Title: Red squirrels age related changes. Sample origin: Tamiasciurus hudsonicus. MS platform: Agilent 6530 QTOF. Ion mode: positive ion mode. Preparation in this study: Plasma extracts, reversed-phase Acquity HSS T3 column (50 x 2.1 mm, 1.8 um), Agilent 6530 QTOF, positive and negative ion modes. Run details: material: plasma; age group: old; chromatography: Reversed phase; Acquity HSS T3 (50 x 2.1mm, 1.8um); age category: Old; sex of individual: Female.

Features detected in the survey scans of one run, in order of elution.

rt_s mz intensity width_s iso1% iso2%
1407 439.760 4.4e3 12 - -
1407 909.769 4.0e3 3 75 -
1407 922.557 3.3e3 13 - -
1407 923.706 3.3e3 11 68 -
1407 904.544 3.2e3 10 70 -
1407 463.834 3.2e3 3 - -
1407 933.705 3.1e3 10 69 -
1408 829.577 7.5e3 4 - -
1408 444.305 5.4e3 2 - -
1408 886.567 4.5e3 5 66 -
1408 441.786 4.4e3 2 - -
1408 673.514 3.8e3 6 - -
1408 760.570 3.5e3 8 59 -
1408 443.771 3.0e3 3 - -
1408 442.773 2.8e3 6 47 -
1408 812.578 6.1e3 27 - -
1408 422.292 2.9e3 4 - -
1409 777.569 1.1e4 3 57 21
1409 419.268 8.2e3 9 - -
1409 377.720 5.4e3 4 51 -
1409 770.539 4.0e3 3 56 -
1409 143.030 3.9e3 58 - -
1409 423.322 3.0e3 2 - -
1409 418.759 1.5e4 8 - -
1409 854.569 8.2e3 7 58 -
1409 436.754 4.7e3 9 55 -
1410 297.279 1.2e4 3 22 -
1410 733.541 9.4e3 4 53 20
1410 896.556 8.0e3 3 - -
1410 430.769 7.4e3 5 54 -
1410 910.575 5.3e3 4 - -
1410 188.630 4.9e3 3 - -
1410 168.117 4.8e3 3 - -
1410 901.719 4.7e3 4 70 -
1410 905.749 3.1e3 4 - -
1410 909.779 3.1e3 5 - -
1410 877.722 1.5e4 11 - -
1410 671.571 9.8e3 11 53 -
1410 594.449 9.2e3 3 43 -
1410 689.515 9.0e3 3 47 26
